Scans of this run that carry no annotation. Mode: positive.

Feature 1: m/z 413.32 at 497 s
78.82 280
112.28 162
112.44 202
141.09 172
162.94 207
233.02 192
277.15 207
277.18 103
344.12 167
345.18 128
369.23 128
370.01 217
371.16 162
372.17 44
413.32 999

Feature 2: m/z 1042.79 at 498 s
158.96 289
226.95 999
226.99 200
228.96 315
294.75 186
295.00 213
362.93 342
363.29 186
375.25 178
376.26 178
396.88 186
410.79 213
430.53 266
430.92 457
431.92 182
556.33 213
561.79 182
633.26 204
633.50 182
633.85 244
635.89 182
637.24 213
710.25 240
712.82 244
732.79 195
761.96 249
833.49 222
849.03 200

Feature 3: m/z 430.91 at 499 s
59.49 43
91.21 139
120.81 478
139.08 426
158.96 999
159.22 191
159.97 321
161.09 287
199.10 243
203.12 382
210.08 434
219.10 443
226.95 287
227.64 182
232.02 235
255.12 139
262.90 156
283.87 391
361.22 321
361.30 261
373.19 365
390.25 400
429.28 408
429.32 443
431.27 426

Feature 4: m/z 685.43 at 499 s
49.70 112
114.70 121
114.93 102
156.01 102
167.06 133
208.94 121
226.95 185
227.95 128
228.95 133
251.13 114
340.82 109
439.14 126
471.35 121
503.42 112
519.37 109
547.83 121
620.39 147
642.74 112
651.90 109
660.74 105
664.47 121
667.79 124
682.47 219
683.13 105
683.81 105
685.43 999
685.55 107
685.65 112

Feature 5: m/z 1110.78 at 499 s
51.74 231
72.83 226
106.45 252
217.15 317
226.95 999
227.95 236
268.98 252
269.25 263
316.20 301
330.88 322
362.93 435
427.04 236
430.83 242
430.92 344
431.92 354
431.95 236
437.18 226
445.32 231
509.37 226
561.38 295
566.90 446
568.86 236
574.75 226
585.79 258
702.86 360
860.18 231
892.18 247
1110.56 236

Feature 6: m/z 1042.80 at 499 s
76.75 115
143.57 152
158.97 141
169.24 115
175.83 115
203.09 149
205.65 126
226.95 999
228.96 121
247.21 115
280.50 126
329.26 112
362.93 327
372.06 152
400.89 115
430.91 233
431.92 126
461.84 135
471.31 118
498.90 138
566.97 138
573.40 118
632.76 161
703.86 146
751.30 129
804.88 123
828.36 198
842.88 118

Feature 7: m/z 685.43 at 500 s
150.11 90
178.12 78
181.16 71
248.98 74
266.15 89
287.09 74
302.86 109
330.85 70
388.84 81
405.31 70
419.24 67
452.25 81
552.46 70
610.53 76
631.53 78
641.47 74
666.96 70
667.55 70
668.80 73
670.67 106
673.23 79
682.47 90
682.79 111
683.55 79
683.62 100
683.66 81
685.43 999
685.51 85

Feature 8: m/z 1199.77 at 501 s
103.82 328
117.25 243
135.00 248
142.31 196
158.96 201
216.93 206
226.95 624
235.13 238
313.15 238
350.10 217
353.20 428
430.92 243
433.45 285
461.36 264
471.22 217
524.84 275
536.94 243
539.77 201
678.76 196
683.62 333
711.34 254
758.72 217
818.27 196
879.72 217
995.68 317
1010.72 196
1198.00 211
1199.79 999

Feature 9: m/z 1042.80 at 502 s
68.09 214
158.96 760
161.03 180
190.16 263
226.95 999
228.96 229
294.94 205
319.18 185
330.22 258
347.29 229
362.92 424
362.98 268
421.24 229
430.92 599
430.98 180
432.93 205
460.83 180
470.35 205
498.90 273
566.88 180
611.55 195
701.51 195
731.90 190
763.35 185
777.28 224
1026.94 190
1039.76 210
1040.68 210

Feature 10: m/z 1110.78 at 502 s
63.53 196
95.71 180
195.98 205
226.95 999
227.96 205
243.95 209
294.94 255
295.18 196
320.24 163
351.89 247
362.92 318
362.93 176
385.18 167
397.27 188
430.92 284
432.90 163
445.38 188
476.93 163
498.89 171
522.82 217
555.46 234
617.46 184
703.55 176
770.85 184
828.24 184
839.76 209
937.11 167
1056.66 238

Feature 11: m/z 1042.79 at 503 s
51.19 133
112.96 164
132.99 147
136.96 170
158.97 218
216.93 140
226.95 999
228.95 150
252.87 143
290.66 157
294.95 198
301.21 239
336.93 153
345.15 136
362.38 160
362.93 273
428.33 164
430.92 198
498.90 228
543.21 184
561.35 140
643.22 147
695.80 153
701.38 177
778.56 136
791.86 147
974.19 136
1042.75 191

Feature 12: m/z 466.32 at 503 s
95.08 458
100.04 73
133.00 406
142.90 52
149.03 343
167.11 416
180.95 343
196.00 510
221.12 531
243.13 343
247.18 385
301.22 385
315.28 468
385.18 323
400.23 354
401.17 375
450.32 385
463.30 999
464.51 406
466.29 250
466.54 343

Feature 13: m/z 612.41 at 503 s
84.09 199
131.74 213
133.98 194
134.10 175
135.01 213
136.34 271
193.12 184
215.07 247
221.04 194
222.68 199
226.95 262
256.23 179
302.06 179
333.75 204
345.21 209
374.21 218
403.26 247
477.29 209
486.32 218
487.27 189
555.51 233
567.07 194
576.40 252
589.86 184
609.38 213
610.42 335
610.50 179
612.41 999

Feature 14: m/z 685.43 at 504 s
60.24 36
62.27 34
142.08 39
181.64 39
195.79 36
228.13 34
265.11 35
301.22 45
302.21 36
417.34 33
431.37 43
462.88 34
465.78 37
502.30 39
531.13 41
533.31 41
544.35 37
549.38 33
599.55 34
628.19 34
640.08 36
650.92 57
660.04 39
660.44 46
663.77 34
682.47 35
685.43 999
685.59 47

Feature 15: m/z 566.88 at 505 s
90.99 484
96.08 341
121.06 278
137.13 301
137.95 262
158.96 738
168.24 254
191.02 404
201.26 468
226.95 999
244.11 246
291.14 246
302.28 270
314.78 325
347.78 325
356.05 309
393.23 357
418.28 412
459.26 380
461.33 285
505.35 404
511.26 230
539.66 278
541.65 404
545.38 301
553.34 293
563.38 325
564.31 341

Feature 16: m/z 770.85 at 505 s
158.97 531
179.05 226
184.07 289
201.13 279
226.95 999
301.21 289
313.02 252
330.91 315
333.14 237
359.20 242
396.83 216
407.06 242
423.26 247
428.20 237
430.90 247
481.16 284
481.37 242
568.35 221
598.17 263
606.81 284
647.56 268
652.61 221
657.59 231
660.80 315
699.44 400
767.56 258
770.65 284
770.73 431

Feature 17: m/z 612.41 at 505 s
124.04 145
135.00 106
147.01 140
158.96 212
202.75 114
255.23 163
259.12 122
267.99 129
270.96 119
293.13 109
301.23 129
315.60 122
375.28 132
389.24 114
399.13 114
445.35 148
523.32 114
568.95 119
590.75 109
597.48 111
609.35 109
609.42 116
609.74 155
610.05 212
610.41 137
612.41 999
612.60 129
612.76 129

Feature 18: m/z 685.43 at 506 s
121.08 83
124.08 104
155.07 112
158.97 85
232.14 97
287.19 130
302.87 106
340.22 102
357.90 85
427.31 131
459.26 93
479.21 95
483.31 122
517.32 120
525.19 114
555.65 87
582.45 100
585.51 97
619.39 114
619.46 100
648.93 93
682.44 114
682.76 97
682.81 97
683.13 116
683.46 155
685.43 999
685.57 120

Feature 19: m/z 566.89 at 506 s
55.98 146
65.76 157
66.61 205
75.94 132
90.98 161
108.31 227
129.09 135
158.96 999
159.80 128
196.25 146
218.11 165
226.95 680
259.47 124
264.25 143
264.89 154
313.20 161
316.57 143
329.86 183
363.94 154
383.33 198
385.35 172
405.35 146
484.28 135
489.35 139
546.30 150
549.38 172
563.37 238
564.38 176

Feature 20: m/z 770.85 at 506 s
107.97 114
120.04 119
142.67 184
158.97 252
162.95 108
219.86 114
226.95 999
227.95 245
230.92 139
235.13 134
301.22 139
303.22 106
362.93 124
369.18 106
371.16 106
397.27 101
437.18 103
583.11 124
661.46 141
671.58 136
706.64 151
711.62 108
747.49 111
748.74 146
768.68 103
768.94 108
770.54 111
770.61 111

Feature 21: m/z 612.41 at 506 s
70.73 109
73.71 116
82.85 92
132.99 106
135.02 90
183.06 88
204.29 118
223.06 95
226.95 95
235.07 111
252.82 102
273.18 92
313.19 95
349.23 116
387.84 99
445.18 97
452.89 106
497.14 95
517.38 102
558.40 116
561.38 102
563.33 102
569.16 97
604.71 109
609.34 113
609.41 102
612.20 120
612.40 999

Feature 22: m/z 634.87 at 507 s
68.67 87
90.94 95
130.37 84
137.06 87
139.11 106
158.96 630
160.97 84
163.03 84
164.67 86
172.11 93
226.95 999
227.34 80
227.95 96
230.14 98
230.92 82
264.11 82
311.31 107
353.19 102
403.18 78
452.86 102
533.41 91
569.35 111
598.68 126
601.36 82
610.07 104
610.74 80
634.73 95
634.96 91

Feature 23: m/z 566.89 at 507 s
79.00 158
138.06 128
144.97 120
158.97 999
162.94 289
167.07 154
183.17 139
196.33 173
197.09 165
226.05 169
226.95 721
227.95 161
227.98 176
237.11 135
282.27 143
298.92 135
367.17 146
369.21 180
387.24 131
441.39 124
464.29 176
509.41 131
559.85 203
563.38 146
564.40 124
564.59 124
564.89 195
565.33 135

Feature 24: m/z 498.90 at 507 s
50.61 251
86.89 234
106.89 263
135.07 222
142.55 164
149.09 310
158.01 181
158.96 999
161.65 169
162.94 315
184.89 228
203.10 175
204.09 181
240.16 181
241.09 175
252.87 175
295.01 257
320.87 304
413.38 286
445.25 234
456.36 240
463.12 187
490.97 164
496.30 251
496.32 269
496.84 292
497.24 205
497.31 286

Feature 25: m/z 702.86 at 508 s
68.33 104
121.10 102
148.98 122
158.96 436
162.94 100
187.40 129
209.11 115
210.32 100
226.95 999
227.94 109
313.22 97
392.83 95
431.24 97
440.17 115
474.67 124
565.41 124
566.83 106
587.51 122
603.49 97
632.93 129
637.60 109
678.77 109
686.93 129
699.96 115
700.59 117
700.87 111
701.00 97
702.52 106

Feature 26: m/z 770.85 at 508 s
147.04 116
155.91 131
158.96 505
199.14 131
203.13 118
209.26 118
220.21 129
226.75 167
226.95 999
254.90 121
264.13 144
294.93 180
300.06 124
320.21 134
362.92 209
371.19 124
430.91 185
437.19 129
441.15 116
575.35 124
645.55 139
669.63 124
703.41 139
727.11 129
735.99 139
738.47 131
768.65 129
768.70 126

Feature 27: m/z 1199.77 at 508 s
60.33 247
105.37 252
108.94 241
158.96 489
203.14 236
219.17 247
399.14 269
430.90 236
433.26 236
498.96 220
506.87 225
559.25 258
577.13 220
611.94 247
653.08 274
699.80 241
704.68 220
713.34 225
724.62 252
730.75 236
805.88 214
828.20 269
1129.80 214
1156.17 225
1184.71 236
1199.60 241
1199.77 999
1199.83 884

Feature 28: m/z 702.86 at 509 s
47.68 98
61.04 87
63.82 103
71.65 89
95.11 109
133.60 89
135.01 96
158.96 772
160.97 91
170.05 103
211.67 89
226.95 999
282.05 94
296.91 100
298.94 109
307.17 96
308.29 91
355.06 94
361.31 102
372.24 89
459.31 89
496.87 100
591.36 92
594.06 89
621.40 123
681.68 91
682.79 94
699.68 105

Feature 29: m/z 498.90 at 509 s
55.51 222
77.35 401
86.79 324
127.59 307
140.14 367
143.11 359
158.80 213
158.96 999
159.01 359
159.97 273
162.94 282
177.17 307
191.11 401
226.90 307
226.95 341
227.22 495
227.41 290
230.94 341
252.16 341
279.24 324
298.92 393
316.91 452
332.60 487
489.50 213
496.30 367
496.83 427
497.34 230
497.39 239

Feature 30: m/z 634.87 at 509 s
90.97 241
90.99 132
125.03 132
128.40 166
144.23 147
158.96 699
160.40 169
170.02 141
179.04 163
226.95 999
227.95 213
262.90 157
263.13 135
292.95 160
377.27 125
483.30 132
487.31 144
569.27 153
589.88 175
600.38 150
612.74 128
616.56 150
620.40 197
622.90 160
631.53 138
634.48 153
634.68 222
634.91 141

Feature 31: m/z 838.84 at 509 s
77.26 199
91.98 144
107.03 147
110.94 193
146.98 140
158.96 320
173.09 140
175.12 170
226.95 999
253.81 183
294.93 483
298.95 166
301.22 160
320.88 150
362.84 150
362.92 685
366.91 183
426.84 144
430.91 526
572.90 166
657.37 157
689.79 173
774.72 150
780.85 219
794.88 206
823.00 150
836.66 147
838.99 144

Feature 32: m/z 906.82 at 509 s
112.36 80
129.99 113
135.01 76
158.96 192
201.07 81
209.07 100
226.95 999
237.94 97
247.25 76
250.64 90
270.97 83
278.16 95
283.27 73
290.93 74
294.98 73
301.21 97
306.08 78
362.92 277
371.16 78
391.87 90
430.92 272
454.79 73
573.40 80
725.24 92
869.55 88
872.59 80
874.13 99
904.87 106

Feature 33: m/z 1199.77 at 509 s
139.07 160
158.97 217
226.90 139
226.95 540
252.97 133
294.92 166
311.92 150
363.02 133
437.18 126
507.14 163
515.89 139
556.85 139
671.61 143
723.54 133
739.54 139
764.82 139
799.22 160
833.73 143
852.80 126
859.38 133
913.68 143
929.77 150
962.15 129
1002.97 139
1036.66 180
1088.80 133
1183.96 129
1199.78 999

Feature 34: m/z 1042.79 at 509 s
45.35 265
123.69 215
158.96 255
195.10 235
226.95 999
227.03 255
265.81 290
270.96 225
294.93 345
301.20 250
351.18 220
362.92 500
407.68 210
430.74 215
430.91 330
491.28 240
491.79 220
498.89 509
566.91 350
572.74 215
598.75 270
641.81 215
675.26 225
676.04 210
793.93 220
823.07 215
905.78 230
916.67 210

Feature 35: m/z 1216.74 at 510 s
135.27 379
158.97 342
165.23 453
168.90 361
226.95 426
227.96 352
357.28 509
362.92 333
363.18 379
370.49 352
397.06 472
413.34 389
430.90 407
431.91 389
499.33 398
503.10 333
531.37 481
631.88 370
685.74 342
734.49 361
752.71 453
762.51 361
839.18 453
885.99 361
946.17 352
1071.76 463
1215.03 389
1216.74 999

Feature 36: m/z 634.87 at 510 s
78.75 123
91.19 129
158.96 690
159.96 118
160.16 110
183.15 118
185.89 115
200.96 131
205.08 165
207.10 147
226.95 999
233.45 107
279.14 105
319.24 113
344.21 142
413.27 134
416.92 115
444.80 105
475.37 115
489.28 123
516.53 129
593.90 121
609.40 134
610.74 123
613.37 107
618.92 142
632.76 118
634.73 134

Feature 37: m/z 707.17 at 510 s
96.02 209
158.96 171
169.05 147
226.95 315
230.96 192
239.10 150
268.99 161
298.97 171
346.83 161
362.93 154
371.17 219
399.26 150
458.85 150
527.39 150
541.86 212
591.36 150
616.74 150
637.50 150
639.32 154
660.45 154
671.47 157
687.45 202
688.77 154
692.80 161
705.46 157
707.17 999
707.46 270
707.51 253

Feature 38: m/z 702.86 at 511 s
83.56 119
119.85 135
122.23 130
134.67 112
139.09 103
153.01 124
156.93 122
158.96 286
160.68 115
168.07 124
223.01 106
226.95 999
228.16 103
237.11 126
291.12 117
299.06 103
355.08 108
358.27 108
362.93 128
362.94 173
434.91 110
441.16 103
669.97 101
670.47 122
672.48 115
677.18 110
702.50 101
702.59 128

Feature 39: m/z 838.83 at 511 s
136.16 132
158.96 205
160.97 158
199.04 101
226.86 123
226.95 999
227.04 143
258.67 108
352.91 132
362.93 385
367.64 97
430.92 334
463.49 106
484.28 130
499.41 112
523.03 112
568.66 128
577.16 123
610.79 99
695.50 97
703.67 106
704.56 99
707.47 97
709.17 97
742.03 110
759.96 119
781.73 108
838.57 207

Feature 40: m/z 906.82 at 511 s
69.49 117
90.97 125
149.07 117
158.96 213
162.11 120
180.90 109
189.02 162
226.95 999
236.05 109
247.10 157
252.86 162
298.02 135
309.11 146
322.14 117
362.92 433
364.17 138
378.55 120
420.44 159
430.91 151
447.92 122
518.40 138
548.83 133
588.82 130
631.43 117
704.96 117
745.82 133
868.56 120
874.10 125

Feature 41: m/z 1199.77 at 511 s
123.04 137
147.18 140
172.14 167
196.98 154
216.93 157
226.95 675
242.97 144
270.98 150
279.16 160
301.17 144
301.21 150
405.75 184
420.87 137
675.35 144
685.44 164
744.90 150
797.74 140
845.26 137
883.10 154
919.62 144
921.61 154
1138.15 180
1140.67 137
1185.13 154
1186.01 140
1188.02 207
1199.76 999
1199.92 170

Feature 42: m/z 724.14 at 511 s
97.22 179
123.11 146
135.00 166
149.40 159
158.97 259
184.89 149
226.95 199
243.98 139
250.88 139
305.23 159
367.91 173
383.17 153
430.78 143
440.19 146
521.82 153
570.87 212
617.05 176
629.72 153
640.49 166
654.74 139
672.13 139
685.43 999
686.44 624
702.04 146
702.80 186
704.45 236
720.87 179
722.52 163

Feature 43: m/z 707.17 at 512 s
53.34 208
57.51 241
118.09 168
123.93 194
129.98 154
147.08 215
158.96 305
159.13 158
181.09 174
218.09 198
226.95 245
229.01 151
230.93 248
248.95 151
299.12 184
353.87 151
371.16 282
373.16 161
392.81 191
437.17 154
486.29 171
504.84 164
641.59 164
650.49 154
670.92 168
704.53 168
707.17 999
707.48 282

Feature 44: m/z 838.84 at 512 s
68.22 145
79.67 136
90.61 136
108.08 136
121.06 155
158.96 328
169.76 148
175.13 148
202.40 139
226.95 999
230.93 207
237.11 152
298.90 139
321.00 176
362.92 383
407.79 192
428.82 164
430.72 136
430.90 337
455.80 142
465.21 145
498.90 164
566.90 155
687.59 142
715.33 139
778.50 161
826.48 158
836.54 204

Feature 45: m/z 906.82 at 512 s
49.08 130
139.07 94
175.26 109
181.11 79
222.95 90
226.95 999
227.13 92
291.88 111
362.92 299
376.32 107
381.74 88
425.25 82
428.04 98
430.91 259
431.90 82
443.32 105
454.31 125
485.71 90
498.91 88
499.42 82
656.40 92
708.25 96
717.60 82
720.36 92
760.17 96
787.91 84
873.61 98
878.74 132

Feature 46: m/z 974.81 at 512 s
63.81 215
120.95 143
158.96 297
226.95 999
240.14 181
249.63 153
272.15 153
277.17 164
298.92 191
298.92 174
301.21 215
326.89 150
327.26 181
362.92 719
375.41 164
430.92 392
437.18 198
438.19 164
498.90 184
501.38 181
555.58 160
566.86 147
659.22 205
661.38 147
692.83 157
746.90 164
803.58 160
975.06 188

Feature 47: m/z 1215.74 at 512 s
79.46 258
90.97 258
158.96 272
158.99 374
226.95 700
238.15 326
264.92 333
271.00 285
336.93 299
407.22 299
468.90 285
498.89 258
505.90 272
507.14 272
566.90 272
581.79 272
592.81 258
609.78 272
622.28 272
730.80 313
838.32 272
845.96 292
878.85 272
906.70 272
955.01 360
1124.85 299
1215.74 999
1215.84 781

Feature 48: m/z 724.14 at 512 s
158.96 114
174.94 119
184.89 133
229.14 112
231.12 143
264.16 124
289.13 121
392.86 104
407.25 145
434.24 109
453.23 133
478.83 124
493.78 129
517.39 107
562.37 133
644.11 107
658.57 109
669.58 112
685.43 999
686.45 587
686.51 119
687.44 131
690.44 119
702.12 119
721.15 131
721.79 129
722.14 131
723.78 119

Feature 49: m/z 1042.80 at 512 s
93.88 98
112.98 98
117.70 103
129.99 115
143.57 115
158.96 289
218.91 153
221.07 124
226.95 999
233.12 108
296.99 134
313.70 105
336.44 134
362.93 330
366.90 136
420.88 103
430.91 452
460.43 105
474.30 124
498.90 115
566.71 103
566.88 177
572.27 115
578.80 115
621.78 110
764.50 98
841.42 122
847.64 105

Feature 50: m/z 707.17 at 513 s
52.29 156
129.98 190
132.98 163
158.96 292
162.94 156
175.95 156
185.09 211
186.12 194
211.12 194
226.95 255
269.07 187
301.20 241
320.89 163
362.88 173
397.24 173
467.97 177
495.23 160
516.78 170
567.42 160
654.63 160
672.40 160
672.44 211
672.94 177
704.39 180
705.50 279
706.81 156
707.17 999
707.48 272

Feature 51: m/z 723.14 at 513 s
90.34 182
135.01 194
145.12 190
158.96 186
226.95 194
231.08 194
250.92 186
251.13 186
269.27 167
295.10 167
529.82 190
556.85 171
558.39 175
560.78 190
582.73 171
646.80 182
652.44 198
660.41 198
680.14 175
685.43 999
685.49 190
686.44 555
686.54 179
688.15 220
694.09 179
694.60 186
709.64 213
720.12 198

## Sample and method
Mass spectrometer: maXis
Run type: blank
Study: ICBG Stuffs Upload
